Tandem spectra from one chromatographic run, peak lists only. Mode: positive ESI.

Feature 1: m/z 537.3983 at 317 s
133.980, 32
172.921, 25
181.068, 32
215.053, 20
215.889, 24
234.023, 30
234.989, 23
235.826, 23
248.132, 33
278.202, 20
280.085, 41
281.923, 20
284.905, 21
293.144, 22
310.897, 23
328.984, 39
336.069, 26
337.131, 22
375.978, 23
378.169, 21
396.219, 24
397.852, 21
400.951, 24
402.191, 21
426.111, 22
440.934, 25
526.796, 25
537.391, 100

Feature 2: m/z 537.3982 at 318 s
132.009, 25
183.010, 24
197.033, 21
247.844, 23
276.072, 17
277.158, 23
299.868, 17
305.193, 23
320.206, 14
335.132, 26
345.889, 23
347.204, 21
351.053, 17
355.040, 15
355.224, 16
369.166, 15
369.212, 15
370.199, 16
381.225, 20
384.118, 18
399.920, 15
407.779, 22
415.399, 18
465.521, 21
511.073, 18
534.352, 15
535.328, 23
537.396, 100

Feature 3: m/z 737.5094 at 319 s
163.811, 51
171.102, 96
251.937, 65
288.870, 55
289.110, 76
323.219, 69
342.241, 76
374.801, 86
396.147, 53
407.747, 100
410.823, 61
447.790, 53
464.752, 76
485.033, 53
500.767, 57
530.838, 86
533.947, 75
537.377, 61
546.665, 43
571.774, 57
587.259, 55
615.710, 88
617.796, 43
634.470, 69
677.608, 63
699.801, 49
733.882, 49
735.446, 61

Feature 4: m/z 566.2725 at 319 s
80.092, 3
110.095, 23
165.066, 3
167.083, 27
168.086, 4
177.070, 4
178.077, 6
179.083, 17
183.059, 7
184.064, 4
193.113, 3
199.092, 100
200.092, 17
271.111, 69
272.118, 23
273.119, 5
322.179, 42
323.182, 11
339.155, 3
340.185, 5
354.184, 29
354.298, 3
355.186, 13
566.269, 44

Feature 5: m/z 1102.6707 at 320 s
107.963, 18
271.107, 16
321.965, 13
322.175, 30
323.180, 20
343.185, 13
354.181, 29
356.207, 13
385.250, 19
435.896, 16
436.777, 16
438.189, 15
537.315, 16
537.394, 100
537.831, 15
538.406, 70
539.382, 22
540.399, 21
565.121, 18
583.123, 18
587.867, 13
588.254, 52
624.737, 14
688.804, 13
718.655, 13
756.364, 18
790.072, 26
910.680, 13

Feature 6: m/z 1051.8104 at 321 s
127.075, 14
128.064, 12
129.049, 16
258.209, 9
288.092, 9
289.151, 11
371.089, 9
406.157, 8
421.208, 9
438.043, 12
441.219, 9
456.096, 10
537.392, 100
537.459, 14
537.684, 8
538.398, 36
539.385, 22
541.586, 10
568.818, 8
580.819, 13
621.036, 10
623.976, 9
640.758, 14
757.804, 13
832.691, 9
932.031, 8
936.173, 9
941.332, 8

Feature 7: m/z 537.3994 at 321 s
98.986, 69
135.160, 76
181.934, 81
199.918, 64
216.978, 63
217.075, 73
260.886, 81
266.916, 76
275.147, 69
279.140, 66
283.919, 73
284.150, 55
291.083, 82
294.018, 55
295.186, 55
304.911, 55
369.218, 63
370.211, 66
372.405, 100
393.960, 68
401.187, 71
425.040, 74
425.249, 53
443.806, 61
446.843, 55
492.297, 61
493.234, 79
535.826, 63

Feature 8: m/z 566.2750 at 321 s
47.901, 17
78.881, 12
110.095, 14
167.086, 52
168.092, 12
176.013, 14
178.078, 12
179.083, 26
183.056, 12
199.090, 72
199.125, 13
200.098, 21
271.072, 12
271.114, 100
272.116, 27
272.203, 12
313.109, 12
314.314, 16
322.177, 35
331.179, 13
340.197, 14
354.183, 27
355.190, 32
433.958, 12
438.205, 22
467.055, 13
564.387, 18
566.273, 63

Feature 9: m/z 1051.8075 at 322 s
129.051, 14
135.003, 7
183.126, 6
247.055, 5
293.206, 5
315.293, 5
331.024, 7
370.173, 5
374.914, 8
380.447, 6
397.309, 5
431.970, 7
458.207, 5
472.115, 6
512.663, 8
535.250, 6
535.485, 7
536.872, 9
537.393, 100
537.495, 9
538.389, 29
547.205, 6
601.750, 5
722.331, 5
763.194, 5
775.622, 6
796.946, 5
870.331, 8

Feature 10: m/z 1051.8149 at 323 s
129.053, 10
184.053, 8
207.113, 7
278.797, 7
354.436, 6
437.251, 6
444.473, 8
448.262, 9
467.842, 6
519.141, 6
535.936, 6
536.784, 10
537.180, 7
537.393, 100
537.494, 8
538.396, 67
539.388, 7
540.395, 10
541.419, 6
541.933, 6
597.179, 7
670.095, 8
703.850, 10
709.596, 6
724.064, 7
750.976, 8
830.573, 6
979.972, 8

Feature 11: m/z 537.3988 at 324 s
107.090, 50
132.987, 77
140.011, 57
141.106, 70
148.878, 61
178.807, 49
221.113, 51
231.088, 51
234.998, 54
236.897, 71
251.167, 67
256.963, 63
290.051, 57
300.848, 66
305.036, 81
312.827, 56
341.226, 60
343.181, 63
358.698, 84
383.042, 53
383.400, 70
385.226, 64
400.839, 50
412.406, 60
433.476, 59
464.915, 53
493.171, 54
529.797, 100

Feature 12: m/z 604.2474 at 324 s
81.111, 5
110.094, 14
111.098, 5
122.993, 6
128.106, 6
140.049, 6
152.056, 7
152.105, 8
153.069, 6
167.084, 31
168.088, 12
245.054, 13
265.056, 54
266.055, 11
309.087, 39
310.089, 8
312.088, 6
322.180, 100
323.183, 30
331.085, 6
340.185, 10
340.223, 6
341.192, 5
392.154, 20
393.162, 15
395.882, 5
434.791, 5
604.251, 6

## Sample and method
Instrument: maXis
Run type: standard
Extract: methanol
Dose: 10 µM
Data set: NIH Pharmacologically Active Library
